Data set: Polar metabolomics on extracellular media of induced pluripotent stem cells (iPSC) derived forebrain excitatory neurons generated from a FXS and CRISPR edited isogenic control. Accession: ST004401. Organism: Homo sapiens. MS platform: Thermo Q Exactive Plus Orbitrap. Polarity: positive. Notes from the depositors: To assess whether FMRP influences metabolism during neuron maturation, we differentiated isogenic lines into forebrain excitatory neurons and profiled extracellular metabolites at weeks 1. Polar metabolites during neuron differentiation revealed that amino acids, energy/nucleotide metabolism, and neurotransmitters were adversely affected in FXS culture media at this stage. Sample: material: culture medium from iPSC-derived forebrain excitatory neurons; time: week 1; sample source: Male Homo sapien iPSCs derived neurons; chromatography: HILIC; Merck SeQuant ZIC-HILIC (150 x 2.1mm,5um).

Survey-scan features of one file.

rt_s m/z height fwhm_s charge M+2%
331 212.106 1.3e5 20 - -
331 105.045 1.2e5 32 - -
331 169.097 9.1e4 30 - -
333 235.075 3.8e5 21 - -
333 102.128 2.3e5 34 - -
333 234.149 1.4e5 14 - -
334 535.120 4.0e5 30 - -
334 342.169 3.3e5 17 - -
334 501.181 3.3e5 10 - -
334 607.239 2.9e5 6 - -
334 278.065 2.0e5 7 - -
334 404.184 1.9e5 9 - -
334 179.064 1.9e5 34 - -
334 213.123 1.6e5 9 - -
334 164.067 1.3e5 34 - -
334 133.108 1.3e5 7 - -
334 740.284 1.2e5 6 - -
335 409.211 2.5e5 14 - -
335 977.382 2.2e5 7 - -
335 125.082 1.8e5 34 - -
335 102.092 1.4e5 10 - -
337 406.167 3.3e5 9 - -
337 312.195 3.0e5 9 - -
338 76.076 2.3e5 40 - -
338 106.087 1.8e5 51 - -
340 86.093 4.2e5 20 - -
343 119.300 2.5e5 16 - -
344 240.913 2.2e5 11 - -
345 132.115 3.8e5 13 - -
345 132.089 3.4e5 16 - -
345 976.385 3.4e5 27 - -
347 242.098 3.5e5 17 - -
347 174.149 2.2e5 28 - -
347 105.045 1.6e5 16 - -
351 70.066 2.2e5 10 - -
352 132.150 3.2e5 14 - -
352 86.122 2.8e5 13 - -
352 678.290 2.7e5 13 2 -
352 74.061 2.6e5 7 - -
352 70.074 2.3e5 8 - -
